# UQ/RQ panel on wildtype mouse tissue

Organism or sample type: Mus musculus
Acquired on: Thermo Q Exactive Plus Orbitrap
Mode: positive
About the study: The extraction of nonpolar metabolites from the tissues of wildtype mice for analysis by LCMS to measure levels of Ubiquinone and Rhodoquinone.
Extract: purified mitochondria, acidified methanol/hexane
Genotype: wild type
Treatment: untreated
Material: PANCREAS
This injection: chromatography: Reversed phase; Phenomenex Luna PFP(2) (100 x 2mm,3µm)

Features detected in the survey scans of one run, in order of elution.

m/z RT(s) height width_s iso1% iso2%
831.565 107 7.3e4 5 - -
822.548 107 3.0e4 4 - -
870.551 107 2.3e4 5 - -
874.493 107 4.1e4 4 - -
749.624 107 2.9e4 5 - -
848.542 107 4.3e4 4 47 -
856.586 107 3.6e4 7 - -
759.270 107 2.9e4 5 51 -
923.731 107 2.8e4 5 57 -
866.497 107 2.3e4 1 - -
821.540 107 2.1e4 2 - -
613.448 108 6.0e4 3 - -
754.549 108 3.5e4 12 - -
868.518 108 3.3e4 4 70 -
850.510 108 2.3e4 1 - -
866.660 108 2.1e4 7 - -
784.286 108 2.1e4 4 - -
748.605 108 7.5e4 8 - -
862.518 108 3.5e4 4 - -
927.516 108 3.5e4 14 - -
916.532 108 2.5e4 5 - -
614.457 108 2.7e4 3 - -
798.583 108 4.6e4 1 - -
704.011 108 3.6e4 3 - -
843.670 108 2.5e4 10 - -
874.726 108 5.5e4 5 - -
903.594 108 3.0e4 2 - -
875.502 108 2.8e4 9 - -
852.507 108 3.8e4 13 - -
712.592 109 2.9e4 3 - -
829.528 109 2.8e4 2 - -
717.546 109 8.3e4 4 - -
928.579 109 3.1e4 5 - -
799.541 109 3.0e4 3 - -
686.560 109 2.2e4 2 - -
703.501 109 4.9e4 3 - -
901.550 109 2.0e4 4 - -
704.529 109 2.2e4 1 - -
878.573 110 2.4e4 2 - -
861.501 110 3.3e4 2 - -
